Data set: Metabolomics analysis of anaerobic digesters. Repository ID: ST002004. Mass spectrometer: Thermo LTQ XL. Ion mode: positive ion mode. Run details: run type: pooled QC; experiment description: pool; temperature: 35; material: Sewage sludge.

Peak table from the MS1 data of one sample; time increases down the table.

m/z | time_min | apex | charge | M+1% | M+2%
186.983 | 11.19 | 2.6e4 | - | - | -
524.622 | 11.19 | 2.4e4 | - | - | -
186.958 | 11.19 | 2.1e4 | - | - | -
187.032 | 11.19 | 2.0e4 | - | - | -
331.080 | 11.20 | 5.3e4 | - | - | -
330.061 | 11.20 | 1.9e4 | - | - | -
325.072 | 11.22 | 3.6e4 | - | - | -
187.007 | 11.22 | 2.4e4 | - | - | -
219.017 | 11.22 | 2.2e4 | - | - | -
268.992 | 11.23 | 5.5e4 | - | - | -
426.988 | 11.23 | 4.1e4 | - | - | -
311.095 | 11.23 | 2.2e4 | - | - | -
262.981 | 11.24 | 9.9e4 | - | - | -
615.183 | 11.24 | 3.1e4 | - | - | -
463.625 | 11.24 | 2.6e4 | - | - | -
186.992 | 11.26 | 1.4e5 | - | - | -
105.023 | 11.26 | 7.5e4 | - | - | -
450.649 | 11.26 | 6.4e4 | 2 | 40 | -
106.971 | 11.26 | 3.1e4 | - | - | -
308.088 | 11.26 | 2.7e4 | - | - | -
81.987 | 11.26 | 2.4e4 | - | - | -
62.981 | 11.26 | 2.4e4 | - | - | -
186.980 | 11.26 | 2.1e4 | - | - | -
414.077 | 11.26 | 1.7e4 | - | - | -
120.102 | 11.26 | 1.3e4 | - | - | -
292.959 | 11.27 | 4.2e4 | - | - | -
106.996 | 11.27 | 2.2e4 | - | - | -
268.989 | 11.27 | 2.0e4 | - | - | -
453.634 | 11.27 | 1.7e4 | - | - | -
484.123 | 11.27 | 1.3e4 | - | - | -
494.083 | 11.29 | 1.1e5 | 1 | 23 | -
443.630 | 11.29 | 1.5e4 | - | - | -
490.964 | 11.29 | 1.4e4 | - | - | -
279.158 | 11.29 | 1.4e4 | - | - | -
187.003 | 11.30 | 5.4e4 | - | - | -
331.081 | 11.30 | 4.8e4 | - | - | -
453.083 | 11.30 | 2.4e4 | - | - | -
458.638 | 11.30 | 1.2e4 | - | - | -
246.452 | 11.30 | 1.1e4 | - | - | -
62.981 | 11.32 | 2.9e4 | - | - | -
328.954 | 11.32 | 1.4e4 | - | - | -
612.984 | 11.35 | 1.9e4 | - | - | -
165.016 | 11.35 | 1.6e4 | - | - | -
332.073 | 11.36 | 3.3e4 | - | - | -
122.964 | 11.36 | 3.0e4 | - | - | -
268.096 | 11.36 | 1.5e4 | - | - | -
412.080 | 11.38 | 2.1e5 | - | - | -
325.073 | 11.38 | 4.1e4 | - | - | -
81.988 | 11.38 | 3.8e4 | - | - | -
269.007 | 11.38 | 3.5e4 | - | - | -
80.948 | 11.39 | 1.2e5 | - | - | -
88.075 | 11.39 | 5.2e4 | - | - | -
268.993 | 11.39 | 3.5e4 | - | - | -
524.624 | 11.39 | 2.4e4 | - | - | -
597.172 | 11.39 | 2.3e4 | - | - | -
106.086 | 11.39 | 2.0e4 | - | - | -
375.250 | 11.39 | 2.0e4 | - | - | -
173.788 | 11.39 | 1.5e4 | - | - | -
144.927 | 11.39 | 1.3e4 | - | - | -
82.945 | 11.40 | 3.9e4 | - | - | -
471.611 | 11.40 | 1.8e4 | - | - | -
287.116 | 11.42 | 1.4e5 | - | - | -
308.102 | 11.42 | 5.4e4 | - | - | -
165.109 | 11.42 | 3.0e4 | - | - | -
451.617 | 11.43 | 1.6e4 | - | - | -
196.952 | 11.43 | 1.2e4 | - | - | -
74.096 | 11.45 | 2.8e4 | - | - | -
463.625 | 11.45 | 2.7e4 | - | - | -
392.094 | 11.45 | 2.0e4 | - | - | -
299.043 | 11.45 | 1.5e4 | - | - | -
532.611 | 11.45 | 1.3e4 | - | - | -
344.984 | 11.46 | 9.0e4 | - | - | -
448.978 | 11.46 | 6.1e4 | - | - | -
530.980 | 11.46 | 2.9e4 | - | - | -
451.648 | 11.48 | 1.9e4 | - | - | -
78.956 | 11.49 | 9.2e3 | - | - | -
366.975 | 11.51 | 1.5e5 | - | - | -
180.987 | 11.51 | 6.4e4 | - | - | -
246.923 | 11.51 | 2.1e4 | - | - | -
277.061 | 11.51 | 1.9e4 | - | - | -
516.009 | 11.51 | 1.6e4 | - | - | -
371.079 | 11.51 | 1.5e4 | - | - | -
99.360 | 11.51 | 1.4e4 | - | - | -
390.099 | 11.52 | 2.2e5 | - | - | -
452.634 | 11.52 | 4.1e4 | - | - | -
286.970 | 11.52 | 4.0e4 | - | - | -
332.074 | 11.52 | 3.5e4 | - | - | -
203.972 | 11.52 | 2.7e4 | - | - | -
96.921 | 11.52 | 2.4e4 | - | - | -
311.094 | 11.52 | 2.0e4 | - | - | -
368.051 | 11.52 | 1.6e4 | - | - | -
523.302 | 11.52 | 1.5e4 | - | - | -
262.091 | 11.52 | 1.4e4 | - | - | -
61.310 | 11.52 | 1.2e4 | - | - | -
539.254 | 11.54 | 2.1e4 | - | - | -
269.006 | 11.55 | 1.7e4 | - | - | -
81.987 | 11.56 | 4.4e4 | - | - | -
453.083 | 11.56 | 2.5e4 | - | - | -
613.145 | 11.56 | 1.8e4 | - | - | -
308.933 | 11.56 | 1.3e4 | - | - | -
